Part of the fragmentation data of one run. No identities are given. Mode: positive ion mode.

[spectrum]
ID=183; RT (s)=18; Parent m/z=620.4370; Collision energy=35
89.0595 -- 359
119.8538 -- 109
133.0858 -- 403
194.2436 -- 116
233.1899 -- 134
277.2166 -- 250
401.2717 -- 120
491.2861 -- 162
603.4086 -- 473
620.4412 -- 999

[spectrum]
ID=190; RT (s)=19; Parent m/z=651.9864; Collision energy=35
89.0595 -- 999
133.0858 -- 540
140.0854 -- 171
645.4861 -- 188

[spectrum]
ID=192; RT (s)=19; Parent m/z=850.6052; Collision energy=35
89.0595 -- 767
133.0863 -- 887
190.0799 -- 802
193.0794 -- 765
281.0726 -- 761
363.8051 -- 792
480.0717 -- 856
480.8284 -- 953
590.9362 -- 839
639.9629 -- 999

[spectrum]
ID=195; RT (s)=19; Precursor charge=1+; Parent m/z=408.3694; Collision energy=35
89.0596 -- 700
109.9865 -- 535
135.9974 -- 395
195.1229 -- 999

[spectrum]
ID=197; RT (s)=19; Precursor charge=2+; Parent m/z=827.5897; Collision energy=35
173.4596 -- 999
179.0277 -- 162
202.0431 -- 148
428.4644 -- 158
467.4557 -- 149
468.7441 -- 163
660.5010 -- 161
719.2385 -- 149
845.5872 -- 160
1116.0955 -- 161

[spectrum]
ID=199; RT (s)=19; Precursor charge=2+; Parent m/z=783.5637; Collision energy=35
133.0857 -- 147
147.3373 -- 135
147.3477 -- 140
147.3568 -- 382
147.3667 -- 228
147.3764 -- 178
173.4606 -- 999
517.8047 -- 137
1166.3536 -- 148
1522.0593 -- 148

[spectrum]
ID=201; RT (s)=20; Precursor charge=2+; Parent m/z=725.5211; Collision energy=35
133.0857 -- 999
173.4565 -- 860
173.4660 -- 759
177.1121 -- 518
214.5655 -- 197
224.2353 -- 239
319.3415 -- 234
512.3494 -- 230
727.0237 -- 271
1108.0133 -- 201

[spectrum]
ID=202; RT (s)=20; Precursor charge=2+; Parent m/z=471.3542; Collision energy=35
133.0858 -- 243
164.9202 -- 191
173.4557 -- 619
173.4647 -- 999
220.3021 -- 184
273.1357 -- 197
468.4687 -- 225
701.6508 -- 244
821.9523 -- 213
829.7592 -- 200

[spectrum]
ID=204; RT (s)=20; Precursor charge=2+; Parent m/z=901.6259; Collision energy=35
173.4614 -- 999
297.6265 -- 110
359.0077 -- 103
529.7812 -- 107
548.8658 -- 103
807.8026 -- 119
940.9780 -- 104
994.2479 -- 122
1002.1795 -- 135
1017.4954 -- 131

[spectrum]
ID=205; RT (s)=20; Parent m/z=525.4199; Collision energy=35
89.0596 -- 999
109.1475 -- 404
249.9355 -- 376
251.1511 -- 380
267.7542 -- 356
283.1750 -- 507
306.8526 -- 537
368.7017 -- 411
385.8178 -- 342
470.6536 -- 341

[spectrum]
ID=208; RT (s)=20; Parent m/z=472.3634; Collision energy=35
89.0597 -- 999
91.9493 -- 452
115.1545 -- 519
145.0850 -- 487
161.1896 -- 447
294.1426 -- 547
378.2229 -- 503
400.3028 -- 556
454.5294 -- 547

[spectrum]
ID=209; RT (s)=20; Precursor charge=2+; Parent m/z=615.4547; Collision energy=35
133.0859 -- 220
173.4625 -- 999
177.1121 -- 155
185.6937 -- 110
383.0613 -- 120
420.7867 -- 119
464.3524 -- 126
522.3197 -- 125
699.5081 -- 123
759.5214 -- 124

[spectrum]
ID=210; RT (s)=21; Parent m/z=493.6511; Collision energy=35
89.0597 -- 999
106.0350 -- 365
133.0855 -- 455
144.0106 -- 357
186.8711 -- 374
259.2526 -- 325
317.3778 -- 419
454.6868 -- 369

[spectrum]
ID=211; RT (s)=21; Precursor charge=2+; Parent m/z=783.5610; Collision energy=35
147.3330 -- 262
147.3419 -- 318
147.3524 -- 537
147.3624 -- 839
147.3806 -- 344
147.3903 -- 235
173.4561 -- 799
173.4653 -- 999
181.3627 -- 247
662.5698 -- 277

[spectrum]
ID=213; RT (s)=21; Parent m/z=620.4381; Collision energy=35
81.8765 -- 74
89.0596 -- 262
133.0859 -- 247
165.0912 -- 90
189.8253 -- 78
233.1898 -- 151
277.2155 -- 213
321.2427 -- 108
603.4080 -- 243
620.4418 -- 999

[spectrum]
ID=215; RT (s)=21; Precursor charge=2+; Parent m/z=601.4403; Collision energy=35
117.0908 -- 137
133.0857 -- 439
134.0891 -- 120
173.4601 -- 999
336.1869 -- 110
393.2385 -- 111
417.2594 -- 153
582.3476 -- 116
585.4519 -- 187
1025.3870 -- 110

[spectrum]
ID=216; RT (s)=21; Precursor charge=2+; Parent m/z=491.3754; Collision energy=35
133.0860 -- 92
173.4591 -- 999
220.9343 -- 128
288.9218 -- 226
388.5817 -- 75
424.8355 -- 96
434.6612 -- 69
493.3138 -- 136
519.6307 -- 82
959.6214 -- 77

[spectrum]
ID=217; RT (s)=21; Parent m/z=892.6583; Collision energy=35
143.9529 -- 607
177.8073 -- 660
183.1263 -- 807
183.8583 -- 690
418.4091 -- 999
469.8110 -- 835
478.5060 -- 843
482.1146 -- 897
614.3410 -- 866
850.5970 -- 897

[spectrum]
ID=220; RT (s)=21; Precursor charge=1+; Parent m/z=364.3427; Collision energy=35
89.0598 -- 487
103.1312 -- 336
122.9873 -- 374
164.9207 -- 999
245.7797 -- 404
286.2822 -- 376
306.8519 -- 602
320.1392 -- 420
328.9150 -- 410

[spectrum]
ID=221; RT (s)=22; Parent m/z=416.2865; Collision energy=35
71.9224 -- 463
89.0598 -- 999
133.0857 -- 680
354.1173 -- 483

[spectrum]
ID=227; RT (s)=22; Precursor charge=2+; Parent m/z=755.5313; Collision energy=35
173.4569 -- 999
173.4662 -- 373
338.2766 -- 281
592.7900 -- 236
742.2688 -- 238
757.4729 -- 349
844.5925 -- 247
1086.4104 -- 242
1161.0249 -- 258
1301.0321 -- 271

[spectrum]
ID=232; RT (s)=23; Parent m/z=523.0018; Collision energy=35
89.0596 -- 239
107.6837 -- 121
126.2878 -- 119
134.5734 -- 155
140.7530 -- 133
173.4575 -- 999
173.4664 -- 366
300.4958 -- 120
384.8401 -- 147
422.3166 -- 139

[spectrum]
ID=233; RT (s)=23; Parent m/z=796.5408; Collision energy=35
283.1447 -- 308
317.8377 -- 333
324.1852 -- 295
349.9461 -- 310
420.1788 -- 319
489.8121 -- 280
534.3610 -- 282
796.5458 -- 999

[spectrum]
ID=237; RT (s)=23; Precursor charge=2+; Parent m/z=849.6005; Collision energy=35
173.4599 -- 999
227.4407 -- 81
230.0907 -- 72
278.1738 -- 69
299.9374 -- 90
350.3058 -- 79
441.1376 -- 76
611.4103 -- 75
699.2939 -- 86
1609.5895 -- 92

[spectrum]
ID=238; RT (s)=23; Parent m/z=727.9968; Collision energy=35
85.1832 -- 115
86.2261 -- 121
89.0600 -- 193
122.2383 -- 130
147.2474 -- 133
173.4565 -- 999
173.4662 -- 659
222.5895 -- 118
481.9452 -- 144
539.3774 -- 120

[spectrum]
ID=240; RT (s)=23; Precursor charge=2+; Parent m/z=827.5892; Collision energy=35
147.7334 -- 115
173.4561 -- 999
173.4658 -- 993
266.8673 -- 122
587.7819 -- 160
591.3737 -- 153
598.2745 -- 142
817.3009 -- 133
1370.8890 -- 144
1518.0988 -- 148

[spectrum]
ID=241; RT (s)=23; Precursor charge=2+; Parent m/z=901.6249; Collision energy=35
147.3430 -- 168
147.3526 -- 331
147.3633 -- 363
147.3725 -- 184
147.3820 -- 137
173.4604 -- 999
328.4818 -- 147
561.2072 -- 144
607.5092 -- 167
1002.0312 -- 144

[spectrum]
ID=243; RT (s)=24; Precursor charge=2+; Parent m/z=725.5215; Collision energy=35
133.0858 -- 468
173.4550 -- 483
173.4647 -- 999
177.1119 -- 285
222.1120 -- 123
283.1765 -- 128
382.8526 -- 138
502.2036 -- 127
718.0084 -- 163
744.5217 -- 119

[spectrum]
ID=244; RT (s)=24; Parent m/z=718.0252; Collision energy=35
89.0602 -- 999
108.0492 -- 246
133.0865 -- 545
140.0320 -- 233
170.1784 -- 258
177.1132 -- 399
212.1749 -- 290
229.7703 -- 231
241.2168 -- 310
432.1685 -- 286

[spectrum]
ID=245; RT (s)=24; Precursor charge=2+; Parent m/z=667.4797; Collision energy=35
133.0858 -- 304
173.4597 -- 999
177.1121 -- 167
184.0656 -- 87
377.7499 -- 95
519.3149 -- 95
537.4155 -- 94
669.4194 -- 102
948.7661 -- 109
1116.9381 -- 117

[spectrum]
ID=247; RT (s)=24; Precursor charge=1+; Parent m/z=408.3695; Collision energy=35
73.0016 -- 608
89.0595 -- 999
175.7835 -- 613
195.1230 -- 734
196.1263 -- 709

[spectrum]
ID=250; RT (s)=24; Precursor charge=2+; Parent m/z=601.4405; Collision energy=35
123.7010 -- 90
133.0858 -- 374
173.4598 -- 999
177.1121 -- 137
483.8369 -- 90
485.2754 -- 93
619.9688 -- 106
926.5678 -- 93
952.6348 -- 95
1039.0942 -- 97

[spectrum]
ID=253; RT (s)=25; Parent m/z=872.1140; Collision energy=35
191.9358 -- 842
215.1441 -- 789
433.9417 -- 989
506.9480 -- 912
525.9933 -- 874
547.6392 -- 999
596.7367 -- 845
601.7648 -- 903
610.7982 -- 998
691.3369 -- 913

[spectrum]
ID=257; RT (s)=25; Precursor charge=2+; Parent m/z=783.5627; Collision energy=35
133.0854 -- 252
173.4565 -- 999
173.4660 -- 712
185.2789 -- 227
237.4821 -- 229
279.8255 -- 223
455.7459 -- 247
648.0204 -- 265
1021.3801 -- 255
1170.7450 -- 246

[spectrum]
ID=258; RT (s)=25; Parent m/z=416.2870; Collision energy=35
74.0054 -- 516
89.0596 -- 511
95.1004 -- 439
133.0856 -- 999
183.8529 -- 478
341.2191 -- 468

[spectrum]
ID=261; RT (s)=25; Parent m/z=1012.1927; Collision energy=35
130.9311 -- 626
133.9605 -- 616
262.0247 -- 724
311.0055 -- 927
339.8460 -- 820
474.4638 -- 857
543.3123 -- 941
551.6953 -- 965
710.5970 -- 975
897.8404 -- 999

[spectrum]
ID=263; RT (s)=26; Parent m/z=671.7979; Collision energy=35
87.0439 -- 326
89.0596 -- 999
90.0462 -- 295
133.0858 -- 670
177.1122 -- 350
213.2650 -- 325
221.1388 -- 489
312.0591 -- 347
459.2803 -- 390
463.5527 -- 305

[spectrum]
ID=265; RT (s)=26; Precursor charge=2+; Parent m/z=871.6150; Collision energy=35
147.3411 -- 171
147.3513 -- 232
147.3611 -- 370
147.3717 -- 155
173.4600 -- 999
220.0660 -- 146
350.3591 -- 148
1095.9344 -- 150
1475.7981 -- 159
1518.0377 -- 149

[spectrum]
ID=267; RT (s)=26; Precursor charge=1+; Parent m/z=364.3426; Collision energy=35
64.9104 -- 507
119.8542 -- 590
145.1065 -- 545
147.1945 -- 662
151.0968 -- 665
164.9207 -- 999
228.1243 -- 565
315.9833 -- 565

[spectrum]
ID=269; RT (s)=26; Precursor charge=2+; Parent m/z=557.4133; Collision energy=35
133.0858 -- 399
173.4630 -- 999
177.1121 -- 187
207.5926 -- 122
373.2343 -- 194
503.3052 -- 122
573.3705 -- 155
735.4141 -- 124
996.3842 -- 131
1024.7003 -- 129

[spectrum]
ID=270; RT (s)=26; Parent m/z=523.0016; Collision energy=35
89.0596 -- 999
132.9423 -- 484
333.0150 -- 465
436.8227 -- 423

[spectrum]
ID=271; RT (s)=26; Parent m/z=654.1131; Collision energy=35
89.0596 -- 893
126.0231 -- 773
133.0860 -- 896
157.8167 -- 880
194.8444 -- 799
379.7803 -- 849
433.9044 -- 999

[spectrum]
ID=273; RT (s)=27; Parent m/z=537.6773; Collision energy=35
76.1796 -- 132
80.1955 -- 128
89.0597 -- 386
115.7369 -- 157
133.0856 -- 183
173.4598 -- 999
197.4483 -- 165

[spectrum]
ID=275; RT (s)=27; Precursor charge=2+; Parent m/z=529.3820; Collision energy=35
173.4587 -- 999
177.1122 -- 95
252.0626 -- 88
355.5084 -- 82
420.0775 -- 85
631.7640 -- 88
667.3182 -- 102
693.1426 -- 88
720.6754 -- 97
982.3421 -- 97

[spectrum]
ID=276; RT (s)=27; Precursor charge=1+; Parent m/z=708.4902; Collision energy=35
132.1041 -- 123
133.0864 -- 238
383.1450 -- 179
439.2075 -- 350
492.7918 -- 137
495.2711 -- 684
551.3339 -- 412
607.3964 -- 491
663.4595 -- 713
708.4986 -- 999

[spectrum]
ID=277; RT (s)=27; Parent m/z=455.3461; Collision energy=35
83.0504 -- 327
84.9380 -- 363
89.0596 -- 999
133.0859 -- 426
164.9207 -- 408
164.9385 -- 386
200.8044 -- 369
314.8501 -- 345
339.9811 -- 397
378.9197 -- 375

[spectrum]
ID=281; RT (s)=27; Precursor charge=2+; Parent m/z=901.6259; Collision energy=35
173.4609 -- 999
229.8670 -- 87
322.8500 -- 88
437.1514 -- 88
497.6278 -- 89
603.5385 -- 96
775.8787 -- 98
985.3130 -- 104
1062.7155 -- 105
1322.6777 -- 96

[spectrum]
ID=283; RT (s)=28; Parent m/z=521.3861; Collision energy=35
89.0596 -- 999
111.9685 -- 376
112.9306 -- 475
114.9361 -- 469
205.1708 -- 413
227.7415 -- 462
244.0668 -- 488
458.0414 -- 406
477.1777 -- 415

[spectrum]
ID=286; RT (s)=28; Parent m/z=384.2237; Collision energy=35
65.0701 -- 268
89.0595 -- 361
103.0387 -- 337
117.0909 -- 999
175.1324 -- 616
188.2268 -- 275
198.0794 -- 285
265.0344 -- 291

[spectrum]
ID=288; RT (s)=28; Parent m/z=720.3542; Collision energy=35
89.0601 -- 986
98.1103 -- 805
118.9255 -- 947
309.6727 -- 832
312.6662 -- 815
355.2252 -- 852
494.3709 -- 838
499.0534 -- 999
604.3547 -- 882

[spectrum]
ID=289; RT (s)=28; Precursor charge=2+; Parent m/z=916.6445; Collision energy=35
147.3523 -- 559
147.3624 -- 734
147.3722 -- 409
147.3818 -- 290
173.4557 -- 927
173.4654 -- 999
834.3185 -- 317
1521.4728 -- 301
1522.4727 -- 301
1529.0612 -- 336

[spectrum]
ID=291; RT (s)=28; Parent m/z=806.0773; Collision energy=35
89.0595 -- 999
133.0857 -- 454
141.0892 -- 410
151.8166 -- 458
232.0895 -- 517
246.9824 -- 474
329.0699 -- 558
330.9242 -- 591
435.8436 -- 522
472.7643 -- 595

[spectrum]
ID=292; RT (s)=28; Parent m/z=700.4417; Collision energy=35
89.0602 -- 999
99.0448 -- 251
113.0783 -- 230
133.0869 -- 621
145.9455 -- 215
177.1130 -- 419
234.9083 -- 233
241.2171 -- 295
581.8346 -- 205
615.5766 -- 240

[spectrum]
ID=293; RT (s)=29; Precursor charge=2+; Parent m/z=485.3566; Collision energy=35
133.0859 -- 397
173.4566 -- 999
173.4658 -- 505
208.0041 -- 199
241.5424 -- 228
292.4836 -- 214
356.3239 -- 260
434.7818 -- 232
494.1060 -- 227
673.2455 -- 209

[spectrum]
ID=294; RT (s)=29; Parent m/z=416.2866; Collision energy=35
89.0597 -- 999
94.9324 -- 464
100.1270 -- 464
118.1258 -- 457
133.0861 -- 591
151.9623 -- 511
257.1303 -- 522
277.1264 -- 522
371.2283 -- 682
407.0900 -- 577

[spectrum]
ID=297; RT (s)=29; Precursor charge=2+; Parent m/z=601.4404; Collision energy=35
133.0858 -- 282
173.4615 -- 999
177.1122 -- 137
216.5845 -- 76
416.2571 -- 102
417.2597 -- 107
486.0447 -- 93
585.4492 -- 93
937.8659 -- 87
1174.2827 -- 89

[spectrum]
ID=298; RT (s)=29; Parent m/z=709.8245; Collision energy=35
89.0602 -- 999
133.0869 -- 684
151.8999 -- 261
420.4475 -- 264
466.8215 -- 257
496.2731 -- 559
552.3354 -- 486
578.9418 -- 308
608.3948 -- 333
664.4586 -- 418

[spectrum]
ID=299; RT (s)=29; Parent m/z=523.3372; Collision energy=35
77.9012 -- 563
89.0596 -- 999
162.0623 -- 595
409.9311 -- 569

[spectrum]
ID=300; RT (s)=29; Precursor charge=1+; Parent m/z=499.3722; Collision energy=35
136.9852 -- 430
138.8939 -- 440
150.9808 -- 490
164.9207 -- 843
264.2144 -- 450
294.8783 -- 999
359.7454 -- 428

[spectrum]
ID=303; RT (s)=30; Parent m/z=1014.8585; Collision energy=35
107.0327 -- 529
133.8658 -- 748
143.9484 -- 564
192.9337 -- 691
196.7939 -- 768
323.7080 -- 789
476.7000 -- 838
709.7439 -- 932
739.4043 -- 999
953.5336 -- 874

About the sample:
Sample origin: Homo sapiens
MS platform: Obitrap ID-X Tribrid
Clinical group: deceased body donor
Material: tibial bone
Method: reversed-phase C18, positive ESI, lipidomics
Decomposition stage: Skeletonised
Time: 834 days post-mortem
Study: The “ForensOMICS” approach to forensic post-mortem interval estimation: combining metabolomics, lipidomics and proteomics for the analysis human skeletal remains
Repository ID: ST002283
